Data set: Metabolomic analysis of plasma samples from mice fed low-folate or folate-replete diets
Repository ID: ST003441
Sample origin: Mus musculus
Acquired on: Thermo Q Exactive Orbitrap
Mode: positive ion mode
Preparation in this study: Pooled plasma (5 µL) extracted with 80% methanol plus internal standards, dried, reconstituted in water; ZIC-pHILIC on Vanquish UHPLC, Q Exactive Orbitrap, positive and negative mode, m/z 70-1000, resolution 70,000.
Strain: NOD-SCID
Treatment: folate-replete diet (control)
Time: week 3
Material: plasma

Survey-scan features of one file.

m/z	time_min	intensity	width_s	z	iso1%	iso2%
307.026	8.09	1.5e5	14	-	-	-
198.124	8.09	1.1e5	11	-	-	-
315.082	8.11	6.4e5	14	-	-	-
277.089	8.11	2.0e5	11	-	-	-
834.613	8.11	1.8e5	11	-	-	-
876.227	8.11	1.8e5	8	-	-	-
965.582	8.11	1.8e5	18	-	-	-
869.621	8.11	1.3e5	7	-	-	-
288.144	8.11	1.1e5	6	-	-	-
973.361	8.13	2.1e5	8	-	-	-
893.144	8.13	1.4e5	12	-	-	-
864.626	8.13	1.4e5	7	-	-	-
869.330	8.13	1.2e5	11	-	-	-
126.074	8.13	1.2e5	44	-	-	-
303.118	8.13	1.2e5	11	-	-	-
107.632	8.13	1.1e5	12	-	-	-
204.087	8.13	1.0e5	10	-	-	-
180.087	8.13	9.0e4	10	-	-	-
344.134	8.15	4.7e5	11	-	-	-
423.183	8.15	2.6e5	53	-	-	-
354.161	8.15	1.5e5	8	-	-	-
206.045	8.15	1.3e5	20	-	-	-
172.153	8.15	1.2e5	12	-	-	-
948.132	8.15	1.1e5	13	-	-	-
84.044	8.15	7.1e4	12	-	-	-
366.116	8.17	2.4e5	12	-	-	-
975.248	8.17	2.0e5	19	-	-	-
876.126	8.17	1.6e5	14	-	-	-
414.226	8.17	1.2e5	8	-	-	-
332.145	8.17	1.2e5	8	-	-	-
143.082	8.17	8.9e4	7	-	-	-
197.090	8.19	5.9e5	12	-	-	-
715.977	8.19	3.1e5	20	-	-	-
715.821	8.19	1.8e5	18	-	-	-
834.717	8.19	1.4e5	10	-	-	-
112.076	8.21	2.9e5	13	-	-	-
845.789	8.21	1.3e5	8	-	-	-
171.138	8.21	1.2e5	12	-	-	-
961.022	8.21	1.2e5	10	-	-	-
190.050	8.21	1.1e5	15	-	-	-
172.097	8.21	1.0e5	10	-	-	-
208.155	8.21	9.7e4	7	-	-	-
877.724	8.21	9.1e4	10	-	-	-
148.097	8.23	7.6e5	15	-	-	-
967.021	8.23	1.6e5	7	-	-	-
792.751	8.23	1.3e5	15	-	-	-
930.366	8.23	1.2e5	12	-	-	-
84.081	8.23	1.1e5	14	-	-	-
212.081	8.25	2.6e5	40	-	-	-
396.915	8.25	1.7e5	43	-	-	-
204.009	8.25	1.5e5	8	-	-	-
205.086	8.25	1.4e5	44	-	-	-
377.141	8.25	1.2e5	7	-	-	-
871.425	8.25	1.1e5	7	-	-	-
242.113	8.25	9.1e4	11	-	-	-
160.097	8.25	9.0e4	12	-	-	-
382.877	8.25	9.0e4	6	-	-	-
173.092	8.27	7.6e5	12	-	-	-
172.067	8.27	4.6e5	12	-	-	-
874.230	8.27	3.3e5	11	-	-	-
74.024	8.27	1.8e5	11	-	-	-
795.846	8.27	1.8e5	18	-	-	-
400.887	8.27	1.2e5	16	-	-	-
948.352	8.27	1.2e5	7	-	-	-
775.390	8.29	3.0e5	13	-	-	-
890.031	8.29	2.7e5	12	-	-	-
775.474	8.29	2.3e5	7	-	-	-
775.308	8.29	2.1e5	13	-	-	-
796.027	8.29	2.0e5	24	-	-	-
343.161	8.29	1.8e5	13	-	-	-
967.138	8.29	1.7e5	12	-	-	-
927.685	8.29	1.7e5	7	-	-	-
136.062	8.29	1.2e5	8	-	-	-
813.617	8.31	1.2e5	7	-	-	-
974.916	8.31	8.8e4	9	-	-	-
988.589	8.33	4.1e5	19	-	-	-
212.999	8.33	4.1e5	8	-	-	-
269.111	8.33	2.0e5	9	-	-	-
154.044	8.33	1.3e5	37	-	-	-
147.984	8.33	1.0e5	18	-	-	-
776.726	8.35	2.2e5	12	-	-	-
169.036	8.35	1.6e5	11	-	-	-
803.407	8.35	1.4e5	22	-	-	-
357.093	8.35	1.3e5	7	-	-	-
708.278	8.35	1.2e5	9	-	-	-
230.122	8.35	8.1e4	7	-	-	-
803.290	8.37	3.4e5	9	-	-	-
209.035	8.37	1.4e5	6	-	-	-
125.107	8.37	1.4e5	45	-	-	-
395.151	8.37	1.2e5	11	-	-	-
184.064	8.39	9.5e5	15	-	-	-
317.174	8.39	8.9e5	18	1	11	-
988.477	8.39	3.2e5	18	3	135	-
168.077	8.39	2.7e5	13	-	-	-
276.144	8.39	2.6e5	9	-	-	-
889.731	8.39	2.6e5	9	-	-	-
70.065	8.39	2.5e5	20	-	-	-
219.195	8.39	9.7e4	15	-	-	-
876.027	8.41	1.9e5	12	-	-	-
193.095	8.41	1.6e5	38	-	-	-
172.153	8.41	1.2e5	25	-	-	-
762.590	8.41	8.8e4	11	-	-	-
383.203	8.43	3.5e5	13	-	-	-
281.030	8.43	1.2e5	12	-	-	-
927.460	8.43	1.0e5	9	-	-	-
262.041	8.43	9.1e4	7	-	-	-
213.113	8.43	8.8e4	27	-	-	-
334.139	8.45	6.3e5	12	1	23	-
988.922	8.45	5.1e5	7	-	-	-
106.090	8.45	5.0e5	14	-	-	-
988.700	8.45	4.6e5	15	-	-	-
247.058	8.45	4.6e5	9	-	-	-
106.115	8.45	2.9e5	13	-	-	-
269.040	8.45	1.8e5	7	-	-	-
348.176	8.45	1.8e5	20	-	-	-
874.327	8.45	1.4e5	9	-	-	-
368.142	8.45	1.4e5	6	-	-	-
106.092	8.45	1.3e5	11	-	-	-
263.000	8.45	1.1e5	7	-	-	-
231.143	8.45	1.1e5	38	-	-	-
309.042	8.45	9.8e4	6	-	-	-
181.033	8.47	6.3e5	13	-	-	-
204.056	8.47	4.9e5	16	1	23	-
181.008	8.47	2.7e5	7	-	-	-
212.179	8.47	2.1e5	12	-	-	-
127.050	8.47	2.0e5	15	-	-	-
233.063	8.47	1.7e5	12	-	-	-
845.878	8.47	1.5e5	15	-	-	-
235.092	8.47	1.5e5	8	-	-	-
227.103	8.47	1.2e5	14	-	-	-
339.077	8.47	1.1e5	6	-	-	-
716.052	8.47	1.1e5	8	-	-	-
272.150	8.47	1.0e5	14	-	-	-
259.092	8.49	1.0e6	9	1	12	-
90.055	8.49	5.8e5	9	-	-	-
271.092	8.49	3.5e5	12	-	-	-
245.113	8.49	2.8e5	12	-	-	-
346.161	8.49	2.3e5	12	-	-	-
889.632	8.49	2.1e5	13	2	116	-
793.843	8.49	1.8e5	11	-	-	-
260.124	8.49	1.7e5	9	-	-	-
197.007	8.49	1.2e5	11	-	-	-
218.989	8.49	1.1e5	11	-	-	-
142.098	8.49	9.1e4	7	-	-	-
203.015	8.51	8.3e5	14	-	-	-
188.103	8.51	4.3e5	12	-	-	-
989.145	8.51	3.1e5	18	-	-	-
889.930	8.51	2.8e5	7	-	-	-
203.103	8.51	2.3e5	16	-	-	-
198.112	8.51	1.3e5	20	-	-	-
163.133	8.51	1.1e5	37	-	-	-
335.985	8.51	1.1e5	7	-	-	-
190.050	8.51	1.1e5	16	-	-	-
219.195	8.51	1.0e5	8	-	-	-
328.106	8.51	9.5e4	8	-	-	-
109.076	8.51	8.1e4	7	-	-	-
262.128	8.53	4.2e5	12	-	-	-
176.128	8.53	2.7e5	13	-	-	-
205.118	8.53	2.4e5	11	-	-	-
872.226	8.53	2.1e5	11	-	-	-
199.169	8.53	1.2e5	12	-	-	-
172.097	8.53	1.2e5	14	-	-	-
212.128	8.53	1.1e5	14	-	-	-
219.174	8.53	8.1e4	16	-	-	-
219.027	8.55	4.3e5	14	-	-	-
989.033	8.55	2.9e5	21	-	-	-
124.897	8.55	1.8e5	13	-	-	-
129.066	8.55	1.5e5	19	-	-	-
794.572	8.55	1.4e5	9	-	-	-
126.091	8.55	1.3e5	18	-	-	-
158.081	8.55	1.0e5	13	-	-	-
715.666	8.55	1.0e5	9	-	-	-
809.210	8.55	9.8e4	8	-	-	-
369.351	8.55	8.8e4	8	-	-	-
249.185	8.55	7.3e4	15	-	-	-
134.081	8.57	6.1e5	12	-	-	-
247.140	8.57	1.9e5	9	-	-	-
708.324	8.57	1.4e5	12	-	-	-
231.124	8.57	1.4e5	46	-	-	-
102.091	8.57	1.4e5	14	-	-	-
240.142	8.57	1.1e5	21	-	-	-
226.180	8.57	9.8e4	12	-	-	-
230.122	8.57	8.4e4	11	-	-	-
163.060	8.59	8.5e5	19	-	-	-
212.176	8.59	4.2e5	25	-	-	-
803.232	8.59	2.1e5	9	-	-	-
292.035	8.59	1.9e5	11	-	-	-
126.895	8.59	1.9e5	13	-	-	-
154.098	8.59	9.4e4	6	-	-	-
447.346	8.59	9.4e4	18	-	-	-
159.051	8.61	2.9e5	6	-	-	-
318.939	8.61	2.4e5	8	-	-	-
308.091	8.61	1.4e5	14	-	-	-
125.090	8.61	1.4e5	48	-	-	-
202.068	8.61	1.3e5	6	-	-	-
853.556	8.61	8.0e4	12	-	-	-
248.113	8.63	2.6e5	9	-	-	-
80.948	8.63	2.6e5	15	-	-	-
116.045	8.63	1.5e5	6	-	-	-
313.983	8.65	6.6e5	8	-	-	-
322.106	8.65	2.3e5	12	-	-	-
391.960	8.65	2.0e5	9	-	-	-
169.036	8.65	2.0e5	8	-	-	-
312.986	8.65	1.8e5	6	-	-	-
192.065	8.65	1.0e5	8	-	-	-
212.060	8.65	1.0e5	13	-	-	-
379.051	8.66	2.7e5	9	-	-	-
398.058	8.66	2.3e5	9	-	-	-
502.033	8.66	1.8e5	7	-	-	-
458.025	8.66	1.6e5	8	-	-	-
267.034	8.66	1.3e5	6	-	-	-
146.060	8.66	1.2e5	9	-	-	-
927.240	8.66	1.1e5	8	-	-	-
206.140	8.66	8.8e4	7	-	-	-
212.120	8.66	7.3e4	9	-	-	-
249.023	8.68	1.5e5	8	-	-	-
144.102	8.68	7.9e4	9	-	-	-
552.059	8.70	1.4e5	7	-	-	-
166.086	8.70	9.6e4	12	-	-	-
446.053	8.72	8.2e5	9	-	-	-
499.057	8.72	6.7e5	9	-	-	-
448.050	8.72	5.7e5	9	-	-	-
717.060	8.72	4.8e5	9	-	-	-
342.044	8.72	3.8e5	8	-	-	-
393.050	8.72	3.4e5	8	-	-	-
391.052	8.72	3.0e5	8	-	-	-
719.056	8.72	2.6e5	8	-	-	-
284.060	8.72	1.9e5	8	-	-	-
495.060	8.72	1.5e5	7	-	-	-
395.046	8.72	1.4e5	11	-	-	-
320.081	8.72	1.3e5	7	-	-	-
658.066	8.72	1.2e5	6	-	-	-
181.037	8.72	1.2e5	6	-	-	-
126.055	8.72	9.9e4	11	-	-	-
340.047	8.74	8.9e5	9	-	-	-
711.068	8.74	8.1e5	9	1	18	-
444.056	8.74	7.7e5	9	-	-	-
336.053	8.74	5.4e5	9	-	-	-
501.053	8.74	5.3e5	9	-	-	-
709.071	8.74	5.3e5	8	-	-	-
497.059	8.74	5.0e5	9	-	-	-
179.041	8.74	4.2e5	8	-	-	-
177.043	8.74	4.1e5	9	-	-	-
285.047	8.74	3.4e5	8	-	-	-
287.044	8.74	2.7e5	7	-	-	-
283.050	8.74	2.5e5	7	-	-	-
442.059	8.74	2.4e5	8	-	-	-
503.051	8.74	2.3e5	7	-	-	-
276.074	8.74	2.1e5	9	-	-	-
450.047	8.74	2.1e5	9	-	-	-
389.055	8.74	1.7e5	7	-	-	-
231.012	8.74	1.6e5	7	-	-	-
660.062	8.74	1.1e5	8	-	-	-
96.922	8.74	8.5e4	9	-	-	-
490.120	8.76	7.3e5	10	1	19	-
287.128	8.76	7.2e5	8	-	-	-
144.066	8.76	6.7e5	8	-	-	-
127.039	8.76	6.5e5	7	-	-	-
256.115	8.76	5.1e5	9	-	-	-
97.028	8.76	5.0e5	7	-	-	-
212.012	8.76	4.8e5	7	-	-	-
216.086	8.76	4.1e5	9	-	-	-
489.124	8.76	4.0e5	10	-	-	-
333.098	8.76	3.7e5	12	-	-	-
368.135	8.76	2.4e5	8	-	-	-
130.050	8.76	2.3e5	12	-	-	-
164.029	8.76	2.3e5	7	-	-	-
315.088	8.76	2.3e5	8	-	-	-
255.067	8.76	1.3e5	5	-	-	-
224.094	8.76	1.3e5	6	-	-	-
264.108	8.78	3.6e5	14	-	-	-
835.603	8.78	2.8e5	9	-	-	-
275.135	8.78	2.3e5	8	-	-	-
109.028	8.78	2.1e5	6	-	-	-
304.100	8.80	9.1e5	7	-	-	-
383.115	8.80	8.6e5	6	-	-	-
323.000	8.80	7.3e5	7	-	-	-
494.079	8.80	6.8e5	7	-	-	-
972.479	8.80	6.6e5	8	-	-	-
972.254	8.80	5.2e5	12	-	-	-
703.572	8.80	3.1e5	13	-	-	-
890.031	8.80	2.6e5	6	-	-	-
322.003	8.80	2.1e5	5	-	-	-
310.113	8.80	2.0e5	8	-	-	-
190.107	8.80	1.5e5	10	-	-	-
219.026	8.82	5.6e5	7	-	-	-
218.150	8.82	5.5e5	8	-	-	-
487.181	8.82	3.9e5	10	-	-	-
579.151	8.82	3.3e5	7	-	-	-
834.599	8.82	2.9e5	33	-	-	-
219.134	8.82	2.8e5	6	-	-	-
221.063	8.82	2.8e5	10	-	-	-
330.096	8.82	2.6e5	8	-	-	-
493.189	8.82	2.3e5	6	-	-	-
518.115	8.82	2.0e5	7	-	-	-
518.139	8.82	1.9e5	7	-	-	-
230.122	8.82	1.5e5	7	-	-	-
84.044	8.84	6.1e5	10	-	-	-
308.114	8.84	4.5e5	12	-	-	-
198.043	8.84	2.5e5	6	-	-	-
193.095	8.84	2.4e5	7	-	-	-
970.253	8.86	9.1e5	7	-	-	-
972.367	8.86	6.2e5	9	-	-	-
988.811	8.86	6.0e5	25	-	-	-
971.029	8.86	4.6e5	15	-	-	-
259.025	8.86	4.3e5	5	-	-	-
124.073	8.86	3.6e5	8	-	-	-
758.215	8.86	3.0e5	5	-	-	-
292.035	8.86	1.5e5	8	-	-	-
83.060	8.88	8.9e5	27	-	-	-
445.163	8.88	4.4e5	16	-	-	-
93.044	8.88	3.1e5	6	-	-	-
217.998	8.88	3.0e5	5	-	-	-
121.063	8.88	2.2e5	7	-	-	-
123.055	8.88	2.1e5	12	-	-	-
873.929	8.90	9.3e5	22	1	69	-
117.091	8.90	7.5e5	492	-	-	-
875.130	8.90	6.7e5	21	-	-	-
367.164	8.90	4.9e5	8	-	-	-
165.094	8.90	3.8e5	6	-	-	-
872.025	8.90	3.6e5	8	-	-	-
382.078	8.90	3.1e5	9	-	-	-
104.107	8.92	9.8e5	14	-	-	-
968.806	8.92	8.7e5	7	-	-	-
117.076	8.92	6.9e5	14	-	-	-
136.105	8.92	6.2e5	143	-	-	-
989.031	8.92	4.6e5	7	-	-	-
373.067	8.92	4.5e5	6	-	-	-
82.052	8.92	3.8e5	24	-	-	-
968.916	8.94	7.0e5	15	-	-	-
115.112	8.94	6.9e5	246	-	-	-
794.116	8.94	5.5e5	10	-	-	-
111.055	8.94	5.2e5	10	-	-	-
284.106	8.94	4.8e5	10	-	-	-
167.092	8.94	4.5e5	19	-	-	-
72.055	8.94	3.9e5	7	-	-	-
221.018	8.94	3.5e5	7	-	-	-
111.068	8.94	2.7e5	21	-	-	-
74.096	8.94	1.9e5	22	-	-	-
125.000	8.95	5.4e5	14	-	-	-
389.179	8.95	5.1e5	7	-	-	-
93.045	8.95	5.0e5	7	-	-	-
156.086	8.95	4.9e5	20	-	-	-
468.140	8.95	3.2e5	8	-	-	-
88.060	8.95	2.8e5	14	-	-	-
140.118	8.95	2.4e5	41	-	-	-
873.829	8.97	9.4e5	29	-	-	-
184.073	8.97	8.8e5	15	-	-	-
385.003	8.97	6.0e5	35	-	-	-
135.096	8.97	5.5e5	13	-	-	-
259.107	8.97	5.5e5	13	-	-	-
156.025	8.97	5.1e5	21	-	-	-
873.125	8.97	4.9e5	9	-	-	-
319.133	8.97	4.3e5	16	-	-	-
257.999	8.97	4.2e5	13	-	-	-
81.045	8.97	3.1e5	13	-	-	-
87.079	8.99	7.1e5	12	-	-	-
296.065	8.99	6.9e5	12	-	-	-
970.141	8.99	6.9e5	7	-	-	-
927.239	8.99	4.3e5	12	-	-	-
158.084	8.99	4.1e5	16	-	-	-
115.050	8.99	3.9e5	14	-	-	-
871.624	8.99	3.9e5	8	-	-	-
117.082	8.99	3.9e5	14	-	-	-
361.087	8.99	3.5e5	13	-	-	-
890.231	8.99	2.9e5	14	-	-	-
573.052	8.99	2.8e5	10	-	-	-
165.032	8.99	2.6e5	17	-	-	-
413.083	8.99	2.5e5	15	-	-	-
71.073	8.99	1.8e5	7	-	-	-
988.699	9.01	6.3e5	25	-	-	-
871.824	9.01	4.6e5	10	-	-	-
154.059	9.01	3.0e5	10	-	-	-
86.096	9.01	2.4e5	9	-	-	-
156.071	9.03	9.9e5	23	-	-	-
327.140	9.03	9.9e5	17	-	-	-
873.728	9.03	9.0e5	13	-	-	-
344.168	9.03	3.8e5	10	-	-	-
138.066	9.03	3.5e5	7	-	-	-
968.139	9.03	3.5e5	14	-	-	-
198.088	9.03	2.9e5	13	-	-	-
968.362	9.05	9.0e5	46	-	-	-
875.231	9.05	8.9e5	20	-	-	-
970.808	9.05	7.4e5	24	-	-	-
457.171	9.05	4.0e5	12	-	-	-
114.055	9.05	2.8e5	17	-	-	-
257.149	9.05	1.8e5	16	-	-	-
422.126	9.05	1.4e5	9	-	-	-
374.091	9.07	4.7e5	9	-	-	-
603.192	9.07	1.9e5	10	-	-	-
233.149	9.07	1.7e5	7	-	-	-
485.052	9.09	2.6e5	10	-	-	-
217.129	9.11	1.0e6	12	-	-	-
252.078	9.11	4.0e5	13	-	-	-
675.137	9.11	3.7e5	12	-	-	-
871.927	9.11	3.1e5	13	-	-	-
212.109	9.11	2.8e5	117	-	-	-
200.044	9.11	2.5e5	12	-	-	-
758.215	9.11	2.4e5	17	-	-	-
812.611	9.11	2.4e5	16	-	-	-
